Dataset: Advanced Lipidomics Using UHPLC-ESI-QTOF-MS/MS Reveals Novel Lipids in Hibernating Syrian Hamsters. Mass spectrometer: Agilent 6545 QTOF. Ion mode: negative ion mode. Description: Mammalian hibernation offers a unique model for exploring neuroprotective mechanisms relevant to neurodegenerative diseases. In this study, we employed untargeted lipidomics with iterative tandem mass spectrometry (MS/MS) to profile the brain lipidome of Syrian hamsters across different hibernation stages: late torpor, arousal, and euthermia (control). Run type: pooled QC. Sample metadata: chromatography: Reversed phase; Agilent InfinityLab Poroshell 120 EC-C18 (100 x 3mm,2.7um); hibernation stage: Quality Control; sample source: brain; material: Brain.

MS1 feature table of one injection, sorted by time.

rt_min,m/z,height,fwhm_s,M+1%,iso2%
0.71,117.019,3.3e3,3,-,-
0.71,268.013,3.1e3,2,-,-
0.71,207.014,2.9e3,2,-,-
0.71,110.984,2.6e3,3,-,-
0.71,182.012,2.6e3,2,-,-
0.71,392.063,2.6e3,2,-,-
0.71,188.983,2.5e3,3,-,-
0.71,226.035,2.5e3,3,-,-
0.71,445.053,2.4e3,2,-,-
0.71,337.060,2.0e3,1,-,-
0.71,477.129,1.8e3,2,-,-
0.71,439.089,1.7e3,2,-,-
0.71,274.103,1.6e3,2,-,-
0.71,246.989,1.4e3,2,-,-
0.71,297.073,1.4e3,2,-,-
0.71,224.023,1.3e3,4,-,-
0.71,615.259,1.2e3,2,-,-
0.71,629.275,1.1e3,2,-,-
0.71,202.072,1.1e3,4,-,-
0.71,261.075,1.1e3,3,-,-
0.71,272.043,1.0e3,2,-,-
0.71,192.032,9.5e2,3,-,-
0.71,496.111,9.0e2,2,-,-
0.71,243.026,8.3e2,2,-,-
0.72,195.050,5.7e3,2,-,-
0.72,129.019,5.2e3,2,-,-
0.72,191.019,5.0e3,2,-,-
0.72,290.088,4.7e3,2,-,-
0.72,169.061,4.7e3,2,-,-
0.72,339.032,4.6e3,2,21,-
0.72,294.079,4.4e3,1,19,-
0.72,216.978,4.4e3,2,-,-
0.72,283.067,4.0e3,2,-,-
0.72,140.083,4.0e3,2,-,-
0.72,163.023,3.8e3,2,-,-
0.72,278.088,3.7e3,2,-,-
0.72,168.975,3.7e3,3,-,-
0.72,170.046,3.4e3,2,-,-
0.72,144.066,3.4e3,4,-,-
0.72,235.039,3.3e3,1,-,-
